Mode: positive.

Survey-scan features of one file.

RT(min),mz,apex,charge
7.40,142.096,1.1e5,-
7.40,615.174,1.1e5,-
7.40,366.148,1.1e5,-
7.40,116.038,9.3e4,-
7.40,577.167,8.8e4,-
7.40,182.073,8.3e4,-
7.40,647.201,7.0e4,-
7.40,356.121,6.7e4,-
7.40,183.078,5.6e4,-
7.40,588.136,5.6e4,-
7.40,95.060,4.7e4,-
7.40,204.106,4.7e4,-
7.40,228.232,4.7e4,-
7.40,354.120,4.3e4,-
7.40,612.178,3.5e4,-
7.42,123.044,3.6e5,-
7.42,616.173,3.0e5,1
7.42,147.044,3.0e5,-
7.42,423.092,2.6e5,-
7.42,173.082,2.4e5,-
7.42,119.049,2.3e5,-
7.42,630.189,1.8e5,-
7.42,233.134,1.3e5,-
7.42,194.113,1.1e5,-
7.42,150.076,9.0e4,-
7.42,598.163,8.5e4,-
7.42,184.060,7.0e4,-
7.42,485.010,5.7e4,-
7.42,170.118,5.5e4,-
7.42,605.150,5.3e4,-
7.42,147.055,5.1e4,-
7.42,118.065,5.1e4,-
7.42,215.111,4.8e4,-
7.42,193.143,4.8e4,-
7.42,114.072,4.7e4,-
7.42,623.172,4.7e4,-
7.42,231.124,4.5e4,-
7.42,149.044,4.1e4,-
7.42,670.182,3.5e4,-
7.45,156.074,3.3e5,-
7.45,144.096,2.2e5,-
7.45,230.066,1.5e5,-
7.45,229.154,1.4e5,-
7.45,192.099,1.1e5,-
7.45,289.072,1.1e5,-
7.45,544.132,9.9e4,-
7.45,633.200,8.1e4,-
7.45,450.169,7.0e4,-
7.45,129.092,6.9e4,-
7.45,470.130,6.8e4,-
7.45,412.108,6.6e4,-
7.45,731.104,6.4e4,-
7.45,223.107,5.9e4,-
7.45,98.078,5.6e4,-
7.45,91.054,5.2e4,-
7.45,192.179,4.8e4,-
7.45,284.294,4.3e4,-
7.45,296.131,4.2e4,-
7.45,480.115,4.2e4,-
7.47,366.096,1.9e5,-
7.47,273.038,7.9e4,-
7.47,343.233,4.8e4,-
7.47,153.066,4.2e4,-
7.47,85.028,3.8e4,-
7.47,349.039,3.8e4,-
7.50,367.049,1.8e5,-
7.50,786.163,1.6e5,1
7.50,453.173,1.2e5,-
7.50,171.076,1.1e5,-
7.50,517.097,6.7e4,-
7.50,147.092,5.5e4,-
7.50,188.092,3.9e4,-
7.52,382.134,3.7e5,1
7.52,217.082,3.4e5,-
7.52,115.039,3.3e5,-
7.52,399.146,3.3e5,-
7.52,389.118,2.0e5,1
7.52,451.136,1.8e5,-
7.52,227.055,1.2e5,-
7.52,301.031,7.9e4,-
7.52,263.061,7.5e4,-
7.52,263.090,7.1e4,-
7.52,366.052,5.2e4,-
7.52,237.196,4.9e4,-
7.52,450.140,4.9e4,-
7.52,426.093,4.7e4,-
7.52,383.150,4.4e4,-
7.52,203.175,4.3e4,-
7.52,547.127,4.2e4,-
7.52,496.146,4.2e4,-
7.52,150.027,3.5e4,-
7.55,148.097,1.4e5,-
7.55,197.045,1.1e5,-
7.55,201.051,5.5e4,-
7.57,386.168,1.1e5,-
7.57,389.031,7.0e4,-
7.57,499.067,6.1e4,-
7.57,263.064,5.8e4,-
7.57,130.086,5.4e4,-
7.57,141.018,4.1e4,-
7.57,344.058,3.7e4,-
7.57,183.029,3.5e4,-
7.60,119.081,7.3e4,-
7.60,170.081,3.4e4,-
7.60,333.042,3.4e4,-
7.62,366.139,1.7e5,-
7.62,319.063,1.2e5,-
7.62,280.135,7.7e4,-
7.62,380.155,7.6e4,-
7.62,326.084,7.0e4,-
7.62,328.123,3.8e4,-
7.62,399.070,3.4e4,-
7.65,351.103,2.3e5,-
7.65,75.055,6.1e4,-
7.65,208.093,4.8e4,-
7.65,155.107,4.3e4,-
7.65,492.097,4.2e4,-
7.65,485.011,3.6e4,-
7.67,246.001,3.2e5,-
7.67,280.102,2.4e5,-
7.67,323.108,1.5e5,-
7.67,202.071,1.0e5,-
7.67,377.088,9.2e4,-
7.67,178.159,7.3e4,-
7.67,423.105,5.9e4,-
7.67,209.049,5.8e4,-
7.70,177.062,2.0e5,-
7.70,204.098,1.4e5,-
7.70,138.076,1.0e5,-
7.70,252.009,6.1e4,-
7.70,147.088,4.2e4,-
7.70,160.061,3.9e4,-
7.70,789.617,3.5e4,-
7.70,123.097,3.5e4,-
7.70,223.100,3.4e4,-
7.72,327.103,2.6e5,-
7.72,123.040,9.7e4,-
7.72,480.056,3.8e4,-
7.72,460.129,3.5e4,-
7.75,331.137,1.2e5,-
7.75,119.034,5.3e4,-
7.75,458.130,5.2e4,-
7.75,272.076,4.6e4,-
7.75,659.158,3.6e4,-
7.75,111.017,3.4e4,-
7.77,261.083,1.2e5,-
7.77,463.086,9.9e4,-
7.77,325.123,7.7e4,-
7.77,271.042,4.5e4,-
7.77,177.160,4.5e4,-
7.80,277.089,2.5e5,-
7.80,253.103,2.2e5,-
7.80,257.026,1.3e5,-
7.80,486.063,9.0e4,-
7.80,247.057,5.8e4,-
7.80,236.998,3.4e4,-
7.82,464.081,3.1e5,-
7.82,74.096,1.8e5,-
7.82,292.113,1.5e5,-
7.82,406.078,1.1e5,-
7.82,164.067,1.0e5,-
7.82,296.148,6.1e4,-
7.82,190.082,6.0e4,-
7.82,254.123,4.9e4,-
7.82,236.064,4.9e4,-
7.82,445.074,3.9e4,-
7.85,231.109,1.9e5,-
7.85,205.191,1.9e5,-
7.85,146.165,1.4e5,-
7.85,213.123,1.1e5,-
7.85,218.113,1.1e5,-
7.85,364.156,1.1e5,-
7.85,275.073,7.9e4,-
7.85,230.113,7.5e4,-
7.85,276.118,7.0e4,-
7.85,354.128,6.4e4,-
7.85,294.132,6.1e4,-
7.85,322.124,4.4e4,-
7.85,290.134,4.3e4,-
7.87,385.128,2.7e5,1
7.87,222.043,1.6e5,-
7.87,201.087,1.1e5,-
7.87,211.012,5.4e4,-
7.87,378.113,5.3e4,-
7.90,488.141,5.6e4,-
7.90,117.067,4.9e4,-
7.90,175.035,4.1e4,-
7.92,236.014,7.6e4,-
7.92,174.998,4.9e4,-
7.92,354.043,4.2e4,-
7.95,459.126,2.2e5,-
7.95,106.086,1.5e5,-
7.95,350.101,1.1e5,-
7.95,465.085,5.6e4,-
7.97,230.186,9.9e4,-
7.97,74.023,9.5e4,-
7.97,255.008,6.6e4,-
7.97,388.067,5.2e4,-
7.97,146.081,5.0e4,-
7.97,193.083,4.9e4,-
7.97,721.505,4.0e4,-
8.00,163.108,1.6e5,-
8.00,218.987,9.4e4,-
8.00,368.099,8.8e4,-
8.00,116.104,6.8e4,-
8.00,167.052,6.2e4,-
8.00,207.124,5.7e4,-
8.00,169.061,4.0e4,-
8.00,457.303,3.5e4,-
8.00,167.034,3.4e4,-
8.02,244.129,1.8e5,-
8.02,194.049,8.5e4,-
8.02,153.040,8.4e4,-
8.02,117.068,7.6e4,-
8.02,75.026,6.1e4,-
8.02,246.022,5.8e4,-
8.02,261.108,5.6e4,-
8.02,156.077,4.3e4,-
8.02,379.098,3.8e4,-
8.02,284.196,3.6e4,-
8.05,77.027,2.3e5,-
8.05,174.071,1.5e5,-
8.05,167.053,1.2e5,-
8.05,78.036,9.7e4,-
8.05,188.035,8.0e4,-
8.05,230.120,4.3e4,-
8.05,377.140,4.1e4,-
8.05,470.040,3.5e4,-
8.07,810.132,4.2e5,1
8.07,173.066,1.9e5,-
8.07,171.070,1.5e5,-
8.07,592.994,1.1e5,-
8.07,156.039,9.9e4,-
8.07,107.065,7.5e4,-
8.07,575.967,7.2e4,-
8.07,173.074,5.8e4,-
8.07,383.153,5.3e4,-
8.07,320.072,5.3e4,-
8.07,173.059,4.0e4,-
8.07,123.100,3.7e4,-
8.07,255.107,3.7e4,-
8.07,231.144,3.6e4,-
8.10,442.978,2.9e5,1
8.10,279.046,1.6e5,1
8.10,172.075,1.3e5,-
8.10,401.951,5.0e4,-
8.10,406.131,4.8e4,-
8.12,225.048,7.0e4,-
8.12,209.003,5.4e4,-
8.12,301.053,5.2e4,-
8.12,312.996,4.5e4,-
8.12,418.977,4.5e4,-
8.12,150.027,3.7e4,-
8.12,374.069,3.4e4,-
8.15,229.043,1.4e5,-
8.15,138.091,5.2e4,-
8.15,832.112,4.6e4,-
8.17,247.128,3.0e5,-
8.17,137.035,2.7e5,-
8.17,136.112,1.0e5,-
8.17,177.088,6.8e4,-
8.20,167.045,3.5e5,-
8.20,331.044,8.6e4,-
8.20,371.315,5.9e4,-
8.20,377.099,5.8e4,-
8.20,361.123,3.6e4,-
8.20,414.153,3.6e4,-
8.22,336.092,2.4e5,-
8.22,248.076,1.9e5,-
8.22,178.123,1.8e5,-
8.22,472.168,1.7e5,-
8.22,414.104,1.4e5,-
8.22,102.128,1.4e5,-
8.22,138.079,1.2e5,-
8.22,760.583,1.0e5,1
8.22,277.102,1.0e5,-
8.22,163.071,1.0e5,-
8.22,171.029,9.8e4,-
8.22,236.150,9.8e4,-
8.22,279.118,8.2e4,-
8.22,216.050,8.2e4,-
8.22,347.088,7.9e4,-
8.22,168.077,7.5e4,-
8.22,284.134,6.8e4,-
8.22,253.111,6.2e4,-
8.22,352.087,4.9e4,-
8.22,345.044,4.7e4,-
8.22,197.044,4.5e4,-
8.22,407.098,4.2e4,-
8.22,391.065,4.2e4,-
8.22,364.123,3.5e4,-
8.25,326.088,2.6e5,-
8.25,265.103,2.2e5,-
8.25,232.081,2.1e5,-
8.25,214.071,2.0e5,-
8.25,279.071,1.6e5,-
8.25,344.090,1.4e5,-
8.25,130.159,1.2e5,-
8.25,382.114,1.2e5,-
8.25,326.125,1.0e5,-
8.25,462.141,8.7e4,-
8.25,786.599,8.0e4,-
8.25,160.060,7.7e4,-
8.25,362.071,7.2e4,-
8.25,324.092,7.0e4,-
8.25,438.158,6.8e4,-
8.25,325.092,6.7e4,-
8.25,440.119,6.5e4,-
8.25,321.092,6.3e4,-
8.25,488.069,6.3e4,-
8.25,361.207,6.2e4,-
8.25,161.056,5.5e4,-
8.25,328.104,5.4e4,-
8.25,188.019,5.3e4,-
8.25,247.069,5.3e4,-
8.25,140.071,5.3e4,-
8.25,479.131,4.8e4,-
8.25,213.015,4.7e4,-
8.25,201.040,4.5e4,-
8.25,277.199,4.1e4,-
8.25,142.086,3.8e4,-
8.25,789.618,3.7e4,-
8.25,166.086,3.4e4,-
8.25,400.243,3.4e4,-
8.27,178.071,2.6e5,-
8.27,143.045,2.2e5,-
8.27,263.057,1.7e5,-
8.27,275.087,1.4e5,-
8.27,186.076,1.1e5,-
8.27,336.077,1.0e5,-
8.27,340.104,1.0e5,-
8.27,390.083,9.4e4,-
8.27,339.119,7.0e4,-
8.27,242.087,6.7e4,-
8.27,241.066,6.4e4,-
8.27,212.176,6.4e4,-
8.27,140.011,4.9e4,-
8.27,423.182,4.5e4,-
8.30,391.080,4.0e5,1
8.30,319.009,3.6e5,1
8.30,98.984,2.4e5,-
8.30,227.102,1.8e5,-
8.30,245.113,1.7e5,-
8.30,411.104,1.3e5,-
8.30,297.039,7.3e4,-
8.30,412.065,7.2e4,-
8.30,189.056,6.5e4,-
8.30,119.034,6.2e4,-
8.30,282.070,6.0e4,-
8.30,369.094,5.9e4,-
8.30,217.051,5.4e4,-
8.30,407.039,5.1e4,-
8.30,223.027,4.7e4,-
8.30,373.069,4.3e4,-
8.30,338.108,4.1e4,-
8.30,498.126,4.0e4,-
8.32,413.062,2.9e5,1
8.32,305.110,2.6e5,-
8.32,441.118,2.4e5,-
8.32,386.109,1.2e5,-
8.32,297.027,1.1e5,-
8.32,285.013,8.2e4,-
8.32,450.090,8.0e4,-
8.32,154.071,6.7e4,-
8.32,311.028,5.4e4,-
8.32,200.040,5.3e4,-
8.35,332.063,3.5e5,-
8.35,337.019,2.6e5,-
8.35,295.050,2.6e5,1
8.35,280.070,1.2e5,-
8.35,458.076,1.1e5,-
8.35,463.031,8.8e4,-
8.35,481.042,7.0e4,-
8.35,352.054,6.0e4,-
8.35,455.045,6.0e4,-
8.35,537.166,4.5e4,-
8.37,235.062,1.9e5,-
8.37,472.110,1.4e5,-
8.37,328.087,1.3e5,-
8.37,244.081,1.0e5,-
8.37,305.097,8.7e4,-
8.37,181.008,8.5e4,-
8.37,129.035,8.2e4,-
8.37,356.118,8.0e4,-
8.37,410.041,7.6e4,-
8.37,334.982,7.1e4,-
8.37,187.041,6.5e4,-
8.37,138.055,5.6e4,-
8.37,393.100,5.6e4,-
8.37,247.139,5.3e4,-
8.37,239.066,4.4e4,-
8.39,235.092,1.3e5,-
8.39,428.119,9.3e4,-
8.39,472.239,6.8e4,-
8.39,463.046,6.4e4,-
8.39,233.113,5.6e4,-
8.39,514.138,4.9e4,-
8.42,447.072,3.0e5,-
8.42,333.092,1.9e5,-
8.42,318.026,1.8e5,-
